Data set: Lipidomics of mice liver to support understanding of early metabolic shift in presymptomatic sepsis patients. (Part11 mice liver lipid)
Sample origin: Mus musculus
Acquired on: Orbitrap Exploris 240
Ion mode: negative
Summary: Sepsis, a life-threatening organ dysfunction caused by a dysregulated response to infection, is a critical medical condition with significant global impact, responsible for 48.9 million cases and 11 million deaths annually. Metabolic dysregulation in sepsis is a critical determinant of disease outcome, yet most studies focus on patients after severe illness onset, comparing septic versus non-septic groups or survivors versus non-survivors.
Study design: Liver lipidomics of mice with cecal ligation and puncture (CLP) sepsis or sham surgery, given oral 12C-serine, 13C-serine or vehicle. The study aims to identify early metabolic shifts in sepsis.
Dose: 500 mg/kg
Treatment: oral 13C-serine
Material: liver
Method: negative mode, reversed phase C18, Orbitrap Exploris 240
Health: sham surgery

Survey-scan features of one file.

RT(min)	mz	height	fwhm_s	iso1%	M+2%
13.61	1272.210	4.2e5	4	112	94
13.61	1254.147	4.1e5	5	94	93
13.61	1262.177	3.8e5	5	-	-
13.61	874.664	3.7e5	5	71	-
13.61	1061.637	3.7e5	5	86	-
13.61	1293.236	3.5e5	4	124	99
13.61	1252.148	3.5e5	4	73	-
13.61	983.619	3.3e5	5	73	48
13.61	201.071	3.2e5	4	-	-
13.61	1301.167	3.0e5	4	57	-
13.61	1286.279	2.7e5	3	99	107
13.61	941.636	2.6e5	3	84	-
13.61	1285.280	2.1e5	3	-	-
13.61	1009.624	2.0e5	5	83	-
13.61	1191.594	1.8e5	5	-	-
13.61	932.621	1.5e5	5	-	-
13.61	1113.579	1.5e5	5	-	-
13.61	971.654	1.3e5	3	-	-
13.61	1097.203	1.3e5	7	-	-
13.61	1187.268	1.1e5	5	-	-
13.62	915.632	4.4e5	5	52	49
13.62	203.074	4.0e5	4	-	-
13.62	1085.128	2.4e5	5	101	95
13.62	1188.267	2.2e5	4	-	-
13.62	1129.624	1.9e5	4	-	-
13.62	1300.167	1.9e5	3	-	-
13.62	1000.608	1.6e5	5	-	-
13.62	973.647	1.5e5	5	-	-
13.62	1051.606	1.5e5	5	70	-
13.62	1290.172	1.4e5	11	-	-
13.62	227.492	1.3e5	7	-	-
13.63	821.630	2.8e5	3	44	39
13.63	961.617	2.5e5	4	-	-
13.63	844.645	1.8e5	6	-	-
13.63	1029.605	1.8e5	3	77	-
13.63	1314.156	1.8e5	4	-	-
13.63	889.617	1.5e5	4	85	74
13.63	207.976	1.2e5	56	-	-
13.63	834.622	1.1e5	6	-	-
13.63	1119.594	9.4e4	4	-	-
13.64	967.634	4.4e5	4	56	-
13.64	861.184	1.9e5	3	-	-
13.64	1257.144	1.6e5	5	-	-
13.64	1035.621	1.6e5	3	-	-
13.64	905.228	1.5e5	4	-	-
13.64	730.575	1.3e5	5	-	-
13.64	1098.202	1.3e5	6	-	-
13.64	1022.218	1.3e5	3	-	-
13.64	594.122	1.2e5	3	-	-
13.64	1234.197	9.4e4	4	-	-
13.65	1229.206	3.9e5	5	97	95
13.65	860.637	3.4e5	5	55	-
13.65	1153.188	3.4e5	9	67	44
13.65	1151.188	2.3e5	9	86	-
13.65	657.512	2.1e5	3	45	-
13.65	1099.196	1.5e5	8	-	-
13.65	1101.189	1.1e5	6	73	-
13.65	449.312	7.5e4	4	-	-
13.65	928.623	6.8e4	4	-	-
13.66	729.474	3.9e5	3	-	-
13.66	491.359	3.6e5	34	-	-
13.66	252.997	1.5e5	41	-	-
13.66	725.500	1.3e5	3	-	-
13.66	969.225	9.9e4	3	-	-
13.66	271.007	9.0e4	15	-	-
13.66	738.369	7.0e4	3	-	-
13.67	346.018	2.4e5	42	-	-
13.67	1161.230	1.5e5	5	79	-
13.67	608.331	1.4e5	16	30	-
13.67	1159.238	1.3e5	3	94	-
13.67	1227.223	8.7e4	3	-	-
13.67	204.974	8.1e4	7	-	-
13.67	730.338	7.3e4	3	-	-
13.67	1213.765	6.8e4	4	-	-
13.68	565.281	1.0e5	15	-	-
13.69	780.591	2.7e5	4	37	13
13.69	1279.099	1.5e5	6	-	-
13.69	1277.099	1.1e5	5	101	-
13.71	754.576	1.3e5	4	43	-
13.71	1281.099	8.3e4	6	57	-
13.71	683.529	7.6e4	3	-	-
13.72	219.845	1.1e5	16	-	-
13.74	1065.223	3.3e5	3	88	84
13.76	964.211	2.3e5	4	86	-
13.76	967.207	1.1e5	5	-	-
13.76	978.231	9.0e4	3	95	49
13.76	715.572	7.1e4	3	-	-
13.77	743.139	4.4e5	4	62	57
13.77	1026.161	3.5e5	4	93	-
13.77	639.128	3.3e5	4	57	46
13.77	1154.189	1.7e5	5	92	55
13.77	1029.159	1.4e5	3	52	-
13.77	1179.205	9.6e4	4	-	-
13.77	977.231	8.9e4	4	-	-
13.77	294.885	8.0e4	51	-	-
13.77	1174.196	7.3e4	5	-	-
13.77	1255.112	6.8e4	5	-	-
13.78	1217.135	2.7e5	4	118	-
13.78	1221.132	1.6e5	7	56	33
13.79	207.837	1.1e5	6	-	-
13.79	205.840	9.8e4	6	-	-
13.79	221.842	7.6e4	16	-	-
13.79	261.892	7.2e4	15	-	-
13.80	756.591	1.4e5	5	42	-
13.80	949.162	9.9e4	5	93	89
13.82	732.576	3.2e5	4	54	-
13.82	772.586	2.7e5	4	50	14
13.82	677.567	2.4e5	3	45	-
13.82	778.566	9.1e4	4	64	-
13.83	706.560	2.8e5	4	48	-
13.83	651.550	1.7e5	4	49	-
13.84	844.643	3.5e5	4	64	55
13.84	922.659	2.8e5	4	52	18
13.84	1170.238	2.5e5	4	-	-
13.84	1092.223	2.2e5	4	-	-
13.84	1235.143	2.0e5	4	115	-
13.84	1379.111	1.3e5	4	118	-
13.84	871.661	1.3e5	3	57	-
13.84	1088.127	1.0e5	7	69	-
13.84	1146.092	8.8e4	4	92	-
13.84	990.648	7.2e4	3	72	-
13.85	968.193	3.3e5	4	56	-
13.85	1093.221	2.6e5	4	68	51
13.85	1057.245	2.6e5	3	64	-
13.85	875.145	2.0e5	4	84	-
13.85	527.447	1.7e5	4	39	-
13.85	1120.239	1.1e5	3	-	-
13.85	1189.764	1.1e5	6	79	31
13.85	798.602	7.7e4	4	-	-
13.85	1145.095	7.6e4	9	-	-
13.86	896.643	2.0e5	4	57	-
13.87	818.628	3.1e5	3	61	48
13.87	1265.139	7.9e4	8	-	-
13.89	804.581	2.9e5	3	61	-
13.89	760.561	1.2e5	3	62	-
13.91	1114.227	1.2e5	5	-	-
13.91	254.917	1.1e5	79	-	-
13.91	634.822	7.7e4	20	-	-
13.92	1091.222	4.0e5	5	84	-
13.92	1170.239	3.8e5	5	100	73
13.92	1336.196	3.2e5	5	103	-
13.92	1326.169	3.1e5	5	119	-
13.92	875.145	2.1e5	5	-	-
13.92	1367.257	2.0e5	5	127	97
13.92	201.071	1.6e5	5	-	-
13.92	1291.274	1.3e5	3	-	-
13.92	871.690	1.2e5	4	45	-
13.92	1378.187	1.2e5	3	-	-
13.92	227.494	1.1e5	4	-	-
13.92	1386.263	1.1e5	5	123	-
13.92	1388.169	1.0e5	5	-	-
13.92	1293.276	7.8e4	5	-	-
13.92	1331.250	7.6e4	4	-	-
13.92	1353.176	7.3e4	6	-	-
13.94	203.087	4.5e5	3	-	-
13.94	224.027	4.4e5	3	-	-
13.94	1261.286	3.9e5	4	97	69
13.94	1273.305	3.8e5	3	107	94
13.94	225.025	3.3e5	4	-	-
13.94	446.906	3.1e5	91	-	-
13.94	241.056	3.0e5	3	-	-
13.94	1152.188	3.0e5	4	76	-
13.94	240.059	2.8e5	3	-	-
13.94	1260.286	2.6e5	4	-	-
13.94	876.145	2.5e5	4	76	42
13.94	387.097	2.5e5	3	-	-
13.94	203.074	2.4e5	3	-	-
13.94	981.650	2.4e5	5	66	-
13.94	1097.205	2.3e5	3	80	82
13.94	1359.301	1.7e5	3	100	-
13.94	1346.222	1.6e5	3	100	98
13.94	1155.185	1.5e5	4	-	-
13.94	1049.638	1.3e5	3	-	-
13.94	951.234	1.2e5	3	-	-
13.94	424.911	1.2e5	12	-	-
13.94	356.923	9.8e4	9	-	-
13.94	971.621	8.0e4	5	-	-
13.94	708.826	7.7e4	18	-	-
13.94	780.825	7.2e4	8	-	-
13.94	691.539	7.1e4	6	-	-
13.94	718.787	7.0e4	6	-	-
13.95	567.088	3.3e5	4	36	-
13.95	1361.288	2.5e5	4	76	75
13.95	1151.189	1.9e5	5	-	-
13.95	1233.201	1.3e5	4	-	-
13.95	1280.099	1.3e5	9	-	-
13.95	835.647	1.1e5	4	-	-
13.95	1277.099	1.1e5	8	-	-
13.95	723.592	1.1e5	3	-	-
13.95	1043.620	1.0e5	5	-	-
13.95	1375.185	1.0e5	5	86	-
13.95	521.082	9.1e4	3	-	-
13.95	728.812	8.3e4	5	-	-
13.95	430.860	8.3e4	27	-	-
13.96	1205.174	2.2e5	5	52	-
13.96	1179.179	1.7e5	10	58	-
13.96	975.632	1.2e5	4	-	-
13.96	1351.176	9.3e4	5	113	-
13.96	903.635	7.4e4	6	-	-
13.96	1268.224	7.2e4	15	-	-
13.97	1203.174	1.4e5	5	-	-
13.97	1121.209	1.2e5	4	-	-
13.98	1194.159	1.3e5	3	101	76
13.98	1278.102	1.2e5	14	114	-
14.02	1157.168	3.0e5	9	100	95
14.02	1319.146	7.3e4	5	-	-
14.03	1085.128	4.5e5	5	104	102
14.03	1169.237	3.4e5	5	110	-
14.03	1091.222	2.7e5	5	96	-
14.03	461.116	2.7e5	4	34	34
14.03	1094.220	2.5e5	5	-	-
14.03	507.121	1.5e5	4	37	31
14.03	1120.241	1.5e5	3	49	36
14.03	1125.209	1.2e5	4	110	98
14.03	1320.146	1.2e5	3	69	58
14.03	877.144	8.7e4	5	-	-
14.03	847.663	7.0e4	4	-	-
14.03	995.078	7.0e4	5	-	-
14.05	637.589	1.7e5	6	45	-
14.05	1114.228	1.1e5	5	-	-
14.05	970.191	8.7e4	5	36	-
14.05	327.921	7.7e4	71	-	-
14.05	627.559	7.3e4	5	-	-
14.05	654.579	7.1e4	4	-	-
14.07	789.144	1.6e5	4	70	49
14.07	1207.260	1.2e5	3	66	35
14.07	1205.261	1.0e5	3	87	-
14.09	720.371	3.2e5	4	34	-
14.09	710.630	2.5e5	4	46	-
14.09	700.601	1.3e5	5	68	38
14.09	1368.158	1.0e5	7	101	73
14.09	727.621	6.9e4	4	-	-
14.10	746.591	2.8e5	4	52	-
14.11	1119.209	3.2e5	5	44	25
14.11	691.581	2.5e5	4	52	-
14.11	1098.202	1.0e5	6	108	82
14.11	756.591	8.7e4	5	64	-
14.11	792.581	8.2e4	4	59	-
14.12	642.560	2.5e5	4	40	45
14.12	720.575	1.2e5	4	40	-
14.13	1139.242	1.9e5	4	92	90
14.13	1153.188	1.5e5	5	67	60
14.13	1151.191	1.2e5	5	103	-
14.13	665.566	1.1e5	4	41	-
14.13	1229.204	1.0e5	5	121	109
14.13	1185.179	6.8e4	4	89	94
14.14	842.672	2.7e5	4	60	22
14.14	910.659	9.0e4	4	63	-
14.15	832.645	1.1e5	4	60	60
14.15	1363.208	7.7e4	5	82	-
14.17	1206.262	2.3e5	11	106	73
14.17	1243.242	9.5e4	7	75	58
14.19	758.606	7.7e4	5	59	-
14.20	1402.184	4.1e5	4	78	63
14.20	668.576	2.4e5	4	-	-
14.20	743.139	2.2e5	5	62	58
14.20	1451.204	7.0e4	3	-	-
14.21	297.047	3.8e5	3	16	-
14.21	224.027	3.5e5	3	-	-
14.21	1334.305	2.7e5	5	118	-
14.21	1400.183	2.7e5	4	76	-
14.21	387.097	2.7e5	3	38	-
14.21	1410.215	2.6e5	5	111	-
14.21	225.025	2.3e5	4	-	-
14.21	1347.325	2.1e5	5	107	-
14.21	240.059	1.9e5	3	-	-
14.21	1435.312	1.8e5	5	100	96
14.21	1063.653	1.5e5	5	66	-
14.21	644.851	1.5e5	66	-	-
14.21	1420.241	1.3e5	4	100	91
14.21	1441.276	1.2e5	5	135	-
14.21	1057.636	1.2e5	4	58	-
14.21	201.071	1.2e5	3	-	-
14.21	241.057	1.2e5	4	-	-
14.21	1267.229	1.1e5	9	-	-
14.21	1434.319	1.0e5	4	-	-
14.21	1027.253	1.0e5	3	-	-
14.21	248.900	1.0e5	60	-	-
14.21	1462.193	9.6e4	5	65	48
14.21	1427.194	8.8e4	3	-	-
14.21	1461.284	8.0e4	3	-	-
14.21	666.841	7.8e4	5	-	-
14.22	203.087	2.1e5	5	-	-
14.22	917.649	1.1e5	5	84	-
14.22	1125.623	9.8e4	3	-	-
14.22	492.898	9.7e4	11	-	-
14.22	1449.205	9.3e4	3	-	-
14.22	985.637	9.0e4	4	79	-
14.22	1366.293	8.9e4	4	-	-
14.22	989.649	8.8e4	5	-	-
14.22	1131.642	7.8e4	5	-	-
14.22	876.681	7.7e4	7	-	-
14.22	1026.254	7.3e4	3	-	-
14.23	995.664	2.9e5	5	65	21
14.23	1053.625	9.3e4	3	-	-
14.23	203.074	8.0e4	5	-	-
14.24	1205.261	1.9e5	11	-	-
14.24	849.661	1.3e5	5	79	55
14.25	252.997	1.4e5	12	-	-
14.26	685.543	4.2e5	4	40	9
14.26	753.530	2.2e5	3	48	-
14.26	872.682	1.4e5	3	43	-
14.26	766.400	1.1e5	3	49	74
14.26	684.546	9.9e4	5	-	-
14.26	807.487	8.6e4	3	-	-
14.26	675.515	7.1e4	3	58	-
14.26	1365.206	7.1e4	26	-	-
14.28	346.018	2.2e5	13	-	-
14.28	756.372	1.1e5	3	34	89
14.28	1362.211	1.1e5	5	-	-
14.29	965.195	1.2e5	9	90	96
14.31	1268.173	9.4e4	3	88	74
14.35	812.565	7.6e4	4	-	-
14.36	646.614	2.0e5	3	-	-
14.36	201.071	1.9e5	4	-	-
14.36	728.539	1.4e5	5	58	-
14.36	731.631	1.3e5	3	-	-
14.36	259.934	1.2e5	92	-	-
14.36	1355.188	1.2e5	6	89	-
14.36	219.845	1.1e5	12	-	-
14.36	1369.157	9.2e4	6	-	-
14.36	578.869	8.7e4	54	-	-
14.36	786.842	7.9e4	10	-	-
14.36	560.885	7.1e4	11	-	-
14.36	358.860	7.0e4	22	-	-
14.37	203.087	3.9e5	4	-	-
14.37	762.581	3.7e5	5	-	-
14.37	771.478	3.1e5	4	54	64
14.37	763.581	2.9e5	4	36	-
14.37	1330.212	2.8e5	4	108	89
14.37	781.508	2.7e5	5	56	38
14.37	718.616	2.2e5	4	47	-
14.37	791.536	1.9e5	3	32	-
14.37	786.631	1.7e5	3	-	-
14.37	436.877	1.4e5	91	-	-
14.37	830.571	1.1e5	3	-	-
14.37	1398.238	1.1e5	6	-	-
14.37	726.540	9.4e4	5	-	-
14.37	764.549	7.7e4	4	-	-
14.37	1397.239	7.3e4	6	-	-
14.38	1422.179	1.7e5	6	87	67
14.38	712.837	1.5e5	5	-	-
14.38	203.074	1.2e5	5	-	-
14.38	607.328	1.0e5	13	55	-
14.38	1306.205	9.9e4	5	-	-
14.38	333.938	8.7e4	58	-	-
14.38	698.630	8.6e4	5	-	-
14.38	638.833	7.7e4	10	-	-
14.38	1354.192	7.3e4	18	-	-
14.38	1458.205	6.9e4	32	106	-
14.38	302.899	6.8e4	20	-	-
14.40	846.659	1.9e5	4	67	-
14.40	924.675	1.6e5	3	67	-
14.40	736.563	1.5e5	3	42	-
14.40	1421.175	9.6e4	11	-	-
14.40	1222.133	8.4e4	8	-	-
14.40	755.492	8.0e4	3	-	-
14.41	780.581	3.3e5	3	71	-
14.41	1301.245	1.0e5	4	81	93
14.41	1370.164	7.3e4	16	-	-
14.41	1346.160	7.0e4	10	-	-
14.43	1098.202	1.2e5	8	85	-
14.43	1097.201	1.0e5	7	-	-
14.43	1188.253	1.0e5	3	101	108
14.44	368.889	2.2e5	92	-	-
14.44	1484.233	1.2e5	5	134	-
14.44	1187.252	7.4e4	10	-	-
14.45	1463.334	4.4e5	5	141	-
14.45	224.027	2.9e5	3	-	-
14.45	225.025	2.4e5	3	-	-
14.45	1408.325	2.2e5	4	133	-
14.45	297.047	2.1e5	3	-	-
14.45	1422.346	2.0e5	3	85	63
14.45	240.058	1.5e5	3	-	-
14.45	1474.204	1.5e5	5	117	-
14.45	1421.346	1.4e5	3	-	-
14.45	300.902	1.4e5	94	-	-
14.45	387.097	1.1e5	3	-	-
14.45	395.908	9.7e4	73	-	-
14.45	530.867	9.1e4	20	-	-
14.45	566.835	8.5e4	80	-	-
14.45	965.195	8.3e4	4	97	74
14.46	1476.206	2.8e5	5	89	83
14.46	650.867	1.4e5	87	-	-
14.46	241.056	1.1e5	3	-	-
14.46	718.855	9.4e4	59	-	-
14.48	588.897	1.1e5	61	-	-
14.48	873.706	7.9e4	5	53	-
14.53	1363.211	1.2e5	7	93	-
14.53	1285.194	1.1e5	8	75	60
14.54	1361.211	9.7e4	7	-	-
14.55	572.852	1.2e5	92	-	-
14.55	1293.225	1.1e5	7	125	-
14.55	1176.179	8.7e4	6	-	-
14.55	271.007	7.7e4	43	-	-
14.55	711.625	7.3e4	4	32	-
14.56	694.635	3.5e5	4	52	20
14.56	1217.134	2.9e5	5	104	-
14.56	1307.188	1.7e5	7	111	-
14.56	684.608	1.1e5	4	-	-
